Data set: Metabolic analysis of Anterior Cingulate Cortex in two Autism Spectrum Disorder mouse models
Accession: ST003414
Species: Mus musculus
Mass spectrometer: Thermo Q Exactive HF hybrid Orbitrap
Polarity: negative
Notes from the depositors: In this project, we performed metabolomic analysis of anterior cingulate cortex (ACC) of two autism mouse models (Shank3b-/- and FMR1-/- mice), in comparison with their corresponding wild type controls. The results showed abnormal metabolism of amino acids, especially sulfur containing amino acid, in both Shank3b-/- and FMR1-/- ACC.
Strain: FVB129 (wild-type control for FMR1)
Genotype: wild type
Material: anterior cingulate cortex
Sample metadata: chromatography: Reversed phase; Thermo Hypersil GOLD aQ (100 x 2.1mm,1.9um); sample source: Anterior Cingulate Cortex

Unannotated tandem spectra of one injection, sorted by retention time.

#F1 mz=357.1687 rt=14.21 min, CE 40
211.0208 94
71.3273 97
54.0354 100
52.4502 86

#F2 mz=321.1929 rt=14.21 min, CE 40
321.1925 100
305.1616 7
303.1823 44
287.1512 7
152.9686 4
150.9893 8
134.9944 4
94.9809 7
76.9703 44
74.9911 4

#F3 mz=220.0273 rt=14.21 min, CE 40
220.0272 100
202.8514 2
177.0166 2
176.0204 3
143.9251 4
117.9290 2
89.0028 8
88.0060 5
87.0072 2
80.9730 2

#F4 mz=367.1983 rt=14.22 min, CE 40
305.2848 100
302.2953 49
249.7401 30
129.9108 30
103.8835 30
96.9603 54
95.8784 26
81.9882 30
77.9128 28
52.0168 28

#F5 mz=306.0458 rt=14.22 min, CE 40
306.0495 21
302.2852 25
289.0325 10
288.0350 100
244.0300 11
219.0279 9
175.0206 74
174.0247 81
131.0144 28
130.0180 14

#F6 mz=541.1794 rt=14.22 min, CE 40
461.2214 8
302.2960 12
180.8908 70
149.1343 7
116.9289 100
115.9210 61
82.0242 5

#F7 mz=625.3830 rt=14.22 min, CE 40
625.3789 24
381.1599 100
365.1271 9
363.1500 36
302.2896 6
212.9353 3
210.9558 9
67.0125 3

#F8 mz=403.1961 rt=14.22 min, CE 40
403.1965 24
321.1925 100
314.7817 9
303.1815 32
159.0457 11
156.9442 13
142.8487 9
90.9011 8
76.9701 28

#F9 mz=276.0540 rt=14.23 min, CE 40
276.0548 42
258.0421 23
232.0480 19
145.0296 47
144.0335 38
131.0141 100
130.0175 92
67.1001 12

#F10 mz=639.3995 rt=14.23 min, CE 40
639.3936 41
520.3136 12
395.6834 11
395.1741 100
378.2174 10
363.1505 43
203.0495 10
158.9775 11
61.0125 11
55.0595 10

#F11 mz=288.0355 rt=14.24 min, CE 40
288.0360 100
222.2308 12
185.8177 12
138.1370 11
72.9399 12

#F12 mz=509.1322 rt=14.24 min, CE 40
302.2861 26
252.2172 21
236.9095 17
116.9287 100
104.0772 18

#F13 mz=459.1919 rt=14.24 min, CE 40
441.1247 15
425.0948 13
423.1143 17
399.1690 36
306.9434 15
270.9229 17
214.9138 30
154.9480 100
92.9101 10
56.9890 14

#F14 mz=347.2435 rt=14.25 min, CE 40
302.3093 100
302.2778 81
280.0385 71
142.9247 68

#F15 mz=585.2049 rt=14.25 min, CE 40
549.5355 9
302.3072 19
302.2751 11
296.2784 9
180.8908 68
116.9289 100
115.9207 46
85.1167 9
61.8891 10

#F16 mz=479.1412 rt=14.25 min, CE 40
479.1375 97
464.5551 28
435.1338 32
302.2789 100
234.9856 36
175.0586 32
172.9564 43
116.9286 80
115.9208 52
84.0172 28

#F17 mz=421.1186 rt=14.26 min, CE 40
421.1177 100
406.0929 9
302.2894 13
261.9434 11
251.9226 27
237.8697 20
236.8615 11
234.9196 15
233.9113 17
99.9260 8

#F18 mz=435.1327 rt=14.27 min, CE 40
435.1324 100
275.6143 16
237.8682 19
214.7249 13
94.2958 12
61.4116 12

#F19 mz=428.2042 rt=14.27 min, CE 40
428.1999 31
396.1803 36
364.1494 30
362.1504 33
183.9791 68
182.9788 100
168.9630 70
154.9477 29
101.9249 26
99.9262 25

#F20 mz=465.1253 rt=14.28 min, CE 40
465.1249 98
447.2386 15
421.1164 62
251.9230 29
234.9177 11
142.9255 13
116.9288 100
59.0140 15

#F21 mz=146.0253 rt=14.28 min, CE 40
146.0251 100
126.8226 6
110.7580 7
66.8822 6
57.2148 6
55.0165 6

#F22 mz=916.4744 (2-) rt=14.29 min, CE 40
1543.8429 19
1542.8153 21
916.4700 100
842.5845 13
337.1724 13
302.2950 14
290.0889 27
152.9964 18
126.0559 15

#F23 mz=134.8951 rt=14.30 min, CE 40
134.8951 100
120.9777 1
99.9263 6
82.9086 1

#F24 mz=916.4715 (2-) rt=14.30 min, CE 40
1277.5959 12
916.4727 100
842.5779 18
302.2888 24
290.0885 32
242.5223 11
208.9762 12
152.9977 11
134.3502 10

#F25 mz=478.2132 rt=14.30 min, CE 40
478.2146 100
431.3694 20
395.1295 20
311.3793 18
302.2863 75
233.9922 20
116.9294 23

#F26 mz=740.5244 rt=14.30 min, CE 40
740.5186 71
553.9450 51
281.2513 100
279.2318 97
187.0263 45
61.9377 44

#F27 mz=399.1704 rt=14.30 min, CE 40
399.1701 10
381.1601 3
172.9583 8
154.9477 100

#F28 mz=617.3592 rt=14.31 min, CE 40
617.3590 100
412.8969 3
302.2862 4
295.2273 10
122.9763 5
96.9603 53
95.9518 3
81.9187 2
79.9577 9
51.0592 2

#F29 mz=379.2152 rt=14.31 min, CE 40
365.2006 31
347.1881 8
325.1846 75
302.2737 7
183.0128 27
153.0035 30
138.9867 4
134.9930 100
133.0097 7
120.9773 11

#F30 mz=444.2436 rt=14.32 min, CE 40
444.2441 100
325.1857 8
282.9123 5
170.9784 5
130.9568 4
116.9291 6
71.8756 4

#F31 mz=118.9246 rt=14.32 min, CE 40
118.9246 100
101.9309 1
101.9243 3
99.9262 2

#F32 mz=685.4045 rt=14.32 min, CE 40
625.3829 56
381.1606 100
365.1242 12
363.1482 26
302.3024 22
279.3122 12
78.9590 29

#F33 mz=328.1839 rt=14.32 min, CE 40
328.1853 100
302.2772 2
254.2717 1
186.0109 18
185.0074 21
184.0152 3
84.9710 1
82.0452 1

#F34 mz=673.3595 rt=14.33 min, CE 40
673.3629 19
325.1848 100
302.2850 5
183.0126 31

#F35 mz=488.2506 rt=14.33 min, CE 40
488.2500 100
444.2436 35
327.9899 16
302.2859 32
131.0140 24
130.0175 44

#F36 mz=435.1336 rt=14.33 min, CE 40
435.1393 100
405.1237 14
349.0964 10
325.1869 12
265.9384 14
237.8695 26
233.9118 17
232.2885 10
182.9977 43
96.9604 18

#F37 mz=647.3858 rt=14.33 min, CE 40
376.1736 80
331.0481 81
221.4736 85
174.0095 75
114.1757 100
88.1610 77
72.7676 76
68.4723 85

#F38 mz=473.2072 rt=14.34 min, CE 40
423.1176 58
302.2838 100
270.9232 45
265.1199 36
228.9290 77
226.9886 48
225.2767 39
210.9771 40
190.2356 33
168.9630 63

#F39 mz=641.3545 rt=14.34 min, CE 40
641.3523 40
397.1742 12
325.1847 77
302.2794 13
295.2419 7
293.1799 100
212.9639 8
183.0127 25
96.9605 65
80.9708 6

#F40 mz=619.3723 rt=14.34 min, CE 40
325.1847 38
303.2333 56
302.3013 26
297.2449 32
293.1794 63
241.0098 46
152.9956 87
96.9695 27
96.9606 33
78.9593 100

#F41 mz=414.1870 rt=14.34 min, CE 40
414.1883 18
364.1528 5
289.7225 5
186.9735 6
172.9570 5
169.9633 55
168.9635 100
155.9466 12
154.9477 24
138.9534 6

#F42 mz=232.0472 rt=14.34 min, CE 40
232.0473 100
143.9255 23
142.9254 20
59.0137 7

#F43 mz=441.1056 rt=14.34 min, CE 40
441.1064 100
381.1599 16
379.3010 12
377.1435 44
325.1874 11
302.3039 33
234.9716 16
196.9933 15
129.9177 11
99.9261 23

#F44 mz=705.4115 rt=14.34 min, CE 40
705.4177 100
302.2913 76
149.1400 20
96.9605 64

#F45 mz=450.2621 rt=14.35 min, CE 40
300.9465 10
285.9753 11
253.2176 100
129.9047 10
113.0729 11
93.9195 13
78.9592 21

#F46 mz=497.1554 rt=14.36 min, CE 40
437.1352 100
410.1090 12
393.1434 11
302.2816 13
261.8735 12
252.9835 24
243.8659 16
216.0969 10
134.0284 9

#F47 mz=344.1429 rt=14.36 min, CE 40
344.1421 100
302.3043 12
178.9037 18
177.9023 15
173.9456 11
142.9260 15
141.9285 11
115.9212 12
100.9268 12
99.9261 27

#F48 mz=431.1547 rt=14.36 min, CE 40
431.1508 24
387.1487 20
343.1393 16
314.1565 11
302.3164 13
302.2813 11
256.1170 10
160.9362 77
142.9252 65
116.9290 100

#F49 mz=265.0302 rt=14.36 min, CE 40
265.0314 31
221.0243 28
149.1387 10
133.0195 13
133.0096 100
131.0143 28
96.9603 35
71.9939 11

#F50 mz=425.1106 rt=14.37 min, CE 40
425.1104 100
361.1489 33
325.1852 6
218.9762 14
183.0123 9
115.9213 6
99.9261 95

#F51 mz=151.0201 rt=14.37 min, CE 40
136.0170 15
135.0121 6
132.0131 27
131.0144 100
118.9005 8

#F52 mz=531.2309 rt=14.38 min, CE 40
351.7690 32
302.3028 100
222.2441 29
183.1093 29

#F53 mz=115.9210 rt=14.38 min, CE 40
115.9210 100
100.9263 1
99.9261 39

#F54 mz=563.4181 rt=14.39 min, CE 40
434.9669 24
418.9464 20
388.3325 23
307.7729 21
302.2982 60
227.2009 100
167.0093 20
142.9254 36
108.0603 18
52.8955 18

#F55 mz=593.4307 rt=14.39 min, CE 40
302.2972 100
278.8775 41
271.2282 89
229.7914 36
208.9230 52
191.9252 36
59.0137 52

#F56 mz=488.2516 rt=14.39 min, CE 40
488.2501 100
444.2425 21
357.2279 22
356.2276 18
202.1396 14
131.0142 41
130.0176 53
126.1675 13
68.9949 12

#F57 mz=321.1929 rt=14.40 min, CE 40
321.1928 100
305.1618 7
303.1823 42
287.1512 7
152.9685 4
150.9893 9
134.9944 4
94.9809 8
76.9703 47
74.9910 4

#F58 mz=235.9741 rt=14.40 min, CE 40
235.9746 4
191.9846 7
59.0140 100

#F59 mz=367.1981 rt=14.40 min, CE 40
96.9605 100
79.9574 14
67.9830 6

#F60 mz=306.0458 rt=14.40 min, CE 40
306.0436 41
302.2762 35
288.0352 100
282.9630 16
262.0394 23
248.0401 16
175.0213 95
174.0242 80
131.0143 25
130.0174 20

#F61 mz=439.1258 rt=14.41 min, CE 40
439.1271 100
375.1660 36
302.2872 8
218.9766 8
183.0130 7
99.9260 54
69.0523 5

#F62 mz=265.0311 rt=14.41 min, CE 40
265.0325 13
221.0233 22
133.0095 100
131.0140 24
96.9603 25
51.9634 8

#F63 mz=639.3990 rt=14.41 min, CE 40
639.3949 25
487.6768 6
397.7733 6
395.1761 100
363.1471 29
302.2953 19
108.0979 5
89.0107 5

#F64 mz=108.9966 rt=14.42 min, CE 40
108.9966 28
94.9810 27
90.9859 7
76.9703 100
60.9752 6

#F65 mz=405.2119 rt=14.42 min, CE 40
405.2123 100
391.2743 35
391.1954 71
350.4110 34
323.1896 79
302.3010 69
243.9975 30
70.0673 29
56.9585 29
53.0672 29

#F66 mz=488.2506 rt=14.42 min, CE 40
488.2488 100
444.2460 54
389.0042 21
357.2322 24
356.2327 28
338.1627 17
302.2986 50
131.0143 67
130.0178 66
105.1062 17

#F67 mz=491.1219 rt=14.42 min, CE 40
491.1240 100
390.9702 17
302.2887 37
277.9187 20
182.9262 15
149.1262 18

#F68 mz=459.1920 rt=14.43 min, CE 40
441.1270 9
425.1013 6
399.1698 31
302.2946 8
270.9233 5
214.9156 9
154.9481 100
90.0661 4

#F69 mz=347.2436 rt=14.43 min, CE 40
324.0549 47
302.2856 57
133.1386 38
93.1000 36
82.9614 91
80.9656 78
59.0141 100

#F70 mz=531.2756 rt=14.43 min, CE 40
531.2726 100
437.1985 27
303.2324 88
302.3093 50
302.2701 52
152.9962 50
97.9164 27
78.9592 49

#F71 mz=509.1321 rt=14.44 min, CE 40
503.6613 13
172.5909 11
128.1330 10
116.9290 100
103.7167 11
100.2974 11
92.4056 10
74.6702 11
53.7215 13

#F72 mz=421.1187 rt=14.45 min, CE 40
421.1179 100
406.0940 9
339.1993 10
261.9436 12
251.9223 27
237.8707 18
236.8626 11
234.9195 11
233.9115 14
99.9262 9

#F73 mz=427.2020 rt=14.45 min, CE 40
427.2008 29
411.1696 6
395.1749 27
363.1488 9
302.2839 11
224.9712 4
200.9904 4
182.9791 100
168.9637 51
154.9484 8

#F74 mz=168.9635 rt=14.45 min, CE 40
168.9634 93
155.9470 4
154.9479 100
138.9529 9

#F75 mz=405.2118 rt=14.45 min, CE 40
405.2130 100
391.1958 38
342.2323 17
323.1874 26
311.8340 15
129.9115 15
74.8934 16
71.0420 16

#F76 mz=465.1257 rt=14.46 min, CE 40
465.1255 100
447.2342 15
421.1183 61
251.9224 32
237.8693 18
233.9114 14
142.9246 13
116.9289 95
99.9260 13
59.0139 14

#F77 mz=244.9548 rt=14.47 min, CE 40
244.9552 55
219.9614 4
211.1532 4
166.9304 4
143.9258 8
142.9253 100
93.0020 5
82.9008 3
74.9909 8
63.9326 3

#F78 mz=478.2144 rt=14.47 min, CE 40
478.2133 100
374.7596 12
253.2185 59
233.9916 17
116.9293 15
115.8756 12
78.9592 14
60.9615 11

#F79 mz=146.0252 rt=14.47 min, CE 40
146.0251 100
118.9333 7
92.7712 7
91.5310 7
68.6243 7
54.6947 6

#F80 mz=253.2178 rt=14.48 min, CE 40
253.2180 100
116.9292 2

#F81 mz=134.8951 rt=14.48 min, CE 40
134.8950 100
120.9774 2
117.9193 1
99.9261 5
81.0380 1
51.0450 1

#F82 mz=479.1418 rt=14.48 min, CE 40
479.1385 90
435.1345 31
302.2910 100
280.7711 22
237.8712 22
234.9874 34
116.9291 87
112.9339 20
102.9090 19
94.0406 19

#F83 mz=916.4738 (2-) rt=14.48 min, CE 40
1542.8436 24
916.4747 100
842.5642 30
659.5557 10
404.6992 10
347.3603 12
290.0875 37
243.1112 11
142.0510 11
126.0552 12

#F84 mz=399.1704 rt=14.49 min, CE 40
399.1703 11
381.1599 3
172.9582 7
154.9477 100

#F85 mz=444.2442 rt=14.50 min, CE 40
444.2438 100
302.3008 18
55.8934 5
51.8954 5

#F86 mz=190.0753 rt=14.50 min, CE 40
168.9254 61
108.9970 100
56.1604 49
56.0392 50

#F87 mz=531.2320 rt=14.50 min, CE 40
298.1361 83
209.1179 82
142.3114 75
113.7194 100

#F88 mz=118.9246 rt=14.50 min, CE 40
118.9247 100
101.9244 3
99.9259 2

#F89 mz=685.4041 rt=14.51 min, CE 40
625.3821 54
381.1602 100
365.1310 8
363.1502 35
302.2776 10
210.9560 7
135.8799 7
78.9595 8

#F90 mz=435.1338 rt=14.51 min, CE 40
435.1332 100
302.2914 43
265.9391 14
237.8710 16
202.2575 10
89.0298 8
69.0334 9

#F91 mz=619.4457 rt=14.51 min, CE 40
424.1762 28
392.7825 26
297.2431 100
59.0139 56

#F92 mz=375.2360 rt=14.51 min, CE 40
345.1548 54
327.1447 30
260.2732 12
190.9820 17
172.9709 25
131.0142 100
130.0173 20
104.9302 13
97.1336 12
76.9707 22

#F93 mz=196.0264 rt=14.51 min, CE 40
178.0147 38
133.0102 68
132.0137 100
113.1323 34
62.0543 34
59.0665 31
57.0767 31

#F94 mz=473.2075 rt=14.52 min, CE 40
455.1376 63
448.9827 45
423.1140 77
413.1852 47
383.1597 56
270.9232 44
228.9841 90
228.9305 84
168.9636 100
154.9474 47

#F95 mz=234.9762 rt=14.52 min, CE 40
234.9773 4
207.9538 4
148.9393 4
59.0140 100

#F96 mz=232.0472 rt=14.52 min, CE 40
232.0473 100
143.9252 24
142.9255 21
59.0140 15

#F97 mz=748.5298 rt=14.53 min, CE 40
748.5233 100
488.5154 34
327.2326 77
302.2891 52
281.2500 48
234.1839 31
131.8532 29
80.0856 31
78.9593 68
70.0635 30

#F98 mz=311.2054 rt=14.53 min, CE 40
311.2062 65
302.2916 100
277.2174 41
183.0299 17
183.0128 27
93.0112 17
53.0238 17

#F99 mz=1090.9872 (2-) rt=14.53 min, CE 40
1090.9734 100
891.6595 17
572.3973 18
330.4841 18
306.7821 17
302.2885 48
290.0886 36
241.5296 18
191.2710 16
153.1392 19

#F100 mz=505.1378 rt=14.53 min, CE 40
505.1381 100
394.4359 19
302.2924 39
142.9258 17
141.9947 15
139.8304 18
130.0495 19
92.1256 19
67.0494 17
